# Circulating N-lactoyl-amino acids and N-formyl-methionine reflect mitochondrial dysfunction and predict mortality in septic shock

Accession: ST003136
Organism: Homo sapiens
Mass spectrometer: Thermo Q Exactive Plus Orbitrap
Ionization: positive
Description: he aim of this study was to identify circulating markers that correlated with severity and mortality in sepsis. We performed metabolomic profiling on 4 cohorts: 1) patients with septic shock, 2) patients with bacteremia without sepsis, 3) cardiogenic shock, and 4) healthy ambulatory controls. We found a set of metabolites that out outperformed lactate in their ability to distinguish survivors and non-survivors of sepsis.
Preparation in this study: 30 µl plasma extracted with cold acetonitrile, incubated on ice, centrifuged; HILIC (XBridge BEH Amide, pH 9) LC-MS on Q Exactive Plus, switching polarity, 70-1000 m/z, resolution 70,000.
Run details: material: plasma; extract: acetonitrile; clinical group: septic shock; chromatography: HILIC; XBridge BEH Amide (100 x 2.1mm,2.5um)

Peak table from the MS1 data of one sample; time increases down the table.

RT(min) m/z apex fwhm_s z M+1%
4.38 163.096 2.0e5 5 - -
4.38 606.348 2.0e5 6 1 30
4.38 430.126 1.9e5 5 - -
4.38 413.017 1.8e5 6 - -
4.38 291.034 1.6e5 6 - -
4.38 228.994 1.5e5 9 - -
4.38 268.079 1.3e5 5 - -
4.38 192.024 1.2e5 5 - -
4.38 632.400 1.2e5 6 - -
4.38 637.355 1.1e5 6 1 48
4.38 224.101 1.0e5 11 - -
4.38 159.113 1.0e5 8 - -
4.38 434.999 7.4e4 6 - -
4.38 615.374 6.8e4 5 - -
4.38 267.155 6.2e4 6 - -
4.38 87.046 4.9e4 24 - -
4.38 174.124 4.9e4 6 - -
4.38 158.129 4.7e4 10 - -
4.40 268.090 5.2e5 7 1 9
4.40 182.079 2.7e5 5 - -
4.40 278.033 2.3e5 5 - -
4.40 284.064 1.3e5 7 - -
4.40 277.097 1.1e5 6 - -
4.40 438.092 8.6e4 11 - -
4.40 247.106 5.4e4 5 - -
4.40 301.097 5.2e4 5 - -
4.40 616.370 4.9e4 5 - -
4.42 160.097 4.3e5 6 - -
4.42 159.149 3.6e5 10 1 9
4.42 416.111 3.2e5 10 1 18
4.42 221.092 2.8e5 7 - -
4.42 165.014 1.9e5 10 - -
4.42 274.165 1.4e5 6 - -
4.42 197.078 1.2e5 6 - -
4.42 479.243 1.1e5 6 - -
4.42 292.174 8.8e4 5 - -
4.42 140.038 7.4e4 5 - -
4.42 137.071 6.7e4 24 - -
4.42 391.157 5.6e4 5 - -
4.42 243.074 5.5e4 6 - -
4.42 215.139 5.1e4 10 - -
4.42 131.082 5.0e4 22 - -
4.44 199.064 8.9e5 6 1 8
4.44 144.066 3.2e5 12 - -
4.44 176.066 2.7e5 7 - -
4.44 288.101 2.1e5 5 - -
4.44 132.097 1.8e5 6 - -
4.44 127.050 1.8e5 6 - -
4.44 72.081 1.6e5 11 - -
4.44 158.081 1.6e5 6 - -
4.44 275.124 1.5e5 6 - -
4.44 237.019 1.5e5 5 - -
4.44 337.176 1.4e5 10 - -
4.44 174.050 1.2e5 5 - -
4.44 188.128 1.2e5 10 - -
4.44 262.140 9.8e4 5 - -
4.44 297.106 9.5e4 6 - -
4.44 219.134 9.5e4 5 - -
4.44 99.067 9.2e4 61 - -
4.44 176.092 6.7e4 11 - -
4.44 234.025 5.9e4 5 - -
4.44 115.075 4.8e4 6 - -
4.44 205.155 4.7e4 5 - -
4.44 348.238 4.6e4 7 - -
4.46 172.097 4.3e5 7 - -
4.46 85.084 2.7e5 6 - -
4.46 156.066 2.3e5 5 - -
4.46 75.055 2.2e5 74 - -
4.46 215.103 2.2e5 6 - -
4.46 196.058 1.5e5 5 - -
4.46 152.069 1.4e5 10 - -
4.46 174.076 9.0e4 5 - -
4.46 392.067 8.6e4 5 - -
4.46 604.333 6.3e4 7 - -
4.46 194.079 5.8e4 11 - -
4.46 475.247 4.8e4 5 - -
4.46 490.316 4.8e4 7 - -
4.48 193.064 9.2e5 6 1 6
4.48 192.123 6.2e5 7 1 8
4.48 348.104 5.3e5 7 1 13
4.48 186.113 4.3e5 5 - -
4.48 129.102 4.1e5 6 - -
4.48 189.123 1.3e5 9 - -
4.48 242.113 1.3e5 5 - -
4.48 144.928 1.1e5 9 - -
4.48 346.222 9.4e4 7 - -
4.48 370.086 9.3e4 6 - -
4.48 120.066 8.8e4 5 - -
4.48 215.046 7.9e4 6 - -
4.48 330.060 7.8e4 5 - -
4.48 139.988 7.2e4 22 - -
4.48 116.082 5.6e4 16 - -
4.48 255.134 4.9e4 6 - -
4.50 204.087 7.9e5 9 1 6
4.50 260.053 7.9e5 9 - -
4.50 162.076 6.6e5 6 - -
4.50 128.954 5.3e5 10 - -
4.50 199.058 4.0e5 5 - -
4.50 538.149 3.6e5 7 1 28
4.50 206.040 3.4e5 5 - -
4.50 186.076 2.9e5 10 - -
4.50 138.055 2.1e5 10 - -
4.50 126.055 1.3e5 12 - -
4.50 376.251 1.3e5 11 2 42
4.50 418.126 1.1e5 5 - -
4.50 592.368 8.8e4 5 - -
4.50 465.169 8.7e4 5 - -
4.50 147.076 8.5e4 7 - -
4.50 111.055 7.9e4 19 - -
4.50 73.076 7.7e4 11 - -
4.50 151.084 6.8e4 5 - -
4.50 171.113 6.6e4 10 - -
4.50 159.970 6.1e4 20 - -
4.50 198.087 5.9e4 5 - -
4.50 228.098 5.8e4 7 - -
4.50 386.124 5.8e4 12 - -
4.50 321.078 5.8e4 6 - -
4.50 414.269 5.2e4 6 - -
4.50 265.116 4.8e4 12 - -
4.50 117.102 4.6e4 13 - -
4.52 262.038 9.7e5 8 1 11
4.52 184.058 7.3e5 5 - -
4.52 187.058 7.0e5 5 - -
4.52 306.002 3.4e5 5 - -
4.52 148.114 3.0e5 6 - -
4.52 128.071 2.9e5 6 - -
4.52 104.992 2.9e5 18 - -
4.52 284.020 2.0e5 5 - -
4.52 165.076 1.6e5 5 - -
4.52 103.062 1.5e5 5 - -
4.52 230.139 1.5e5 6 - -
4.52 384.267 1.1e5 5 - -
4.52 226.107 1.1e5 9 - -
4.52 72.044 9.5e4 7 - -
4.52 159.065 8.9e4 5 - -
4.52 147.118 7.5e4 5 - -
4.52 592.333 7.1e4 5 - -
4.52 182.081 6.5e4 5 - -
4.52 197.001 5.5e4 22 - -
4.54 105.104 3.5e5 6 - -
4.54 222.097 3.3e5 10 - -
4.54 243.139 2.4e5 5 - -
4.54 102.055 2.0e5 11 - -
4.54 292.048 1.8e5 10 - -
4.54 90.055 1.7e5 8 - -
4.54 203.053 1.5e5 12 - -
4.54 220.151 1.3e5 5 - -
4.54 291.034 1.2e5 5 - -
4.54 293.031 9.4e4 7 - -
4.54 162.112 7.6e4 10 - -
4.56 508.138 5.3e5 6 - -
4.56 302.196 3.2e5 7 - -
4.56 85.028 2.9e5 6 - -
4.56 200.128 2.6e5 6 - -
4.56 157.061 2.4e5 4 - -
4.56 457.161 8.2e4 6 - -
4.58 519.088 8.2e5 15 1 25
4.58 540.181 7.0e5 5 - -
4.58 455.091 5.7e5 4 1 18
4.58 104.111 5.5e5 6 - -
4.58 390.009 5.5e5 6 - -
4.58 433.999 2.5e5 17 - -
4.58 206.067 5.8e4 6 - -
4.60 324.058 1.1e6 7 1 18
4.60 156.022 9.1e5 7 - -
4.60 983.240 8.6e5 8 - -
4.60 368.048 5.6e5 7 - -
4.60 725.080 2.6e5 6 - -
4.60 854.160 2.0e5 7 - -
4.60 391.284 1.8e5 71 - -
4.60 82.649 1.7e5 5 - -
4.60 481.492 1.5e5 7 - -
4.60 210.020 1.4e5 6 - -
4.60 769.070 1.4e5 6 - -
4.60 107.060 1.3e5 5 - -
4.60 233.558 1.3e5 7 - -
4.62 258.024 9.9e5 7 - -
4.62 167.027 9.8e5 7 - -
4.62 961.758 8.2e5 5 1 54
4.62 832.177 7.9e5 5 1 35
4.62 227.006 7.5e5 6 - -
4.62 243.065 5.9e5 5 - -
4.62 183.033 5.6e5 6 - -
4.62 184.528 5.0e5 7 - -
4.62 485.124 5.0e5 8 - -
4.62 352.053 4.9e5 7 - -
4.62 120.281 4.3e5 7 - -
4.62 140.999 3.8e5 6 - -
4.62 112.021 3.1e5 7 - -
4.62 139.032 2.9e5 8 - -
4.62 219.075 2.9e5 5 - -
4.62 85.088 2.9e5 8 - -
4.62 277.021 2.9e5 6 - -
4.62 106.804 2.7e5 5 - -
4.62 182.025 2.6e5 7 - -
4.62 211.028 2.6e5 6 - -
4.62 97.011 2.4e5 5 - -
4.62 140.016 2.1e5 11 - -
4.62 153.023 1.8e5 5 - -
4.62 181.018 1.7e5 6 - -
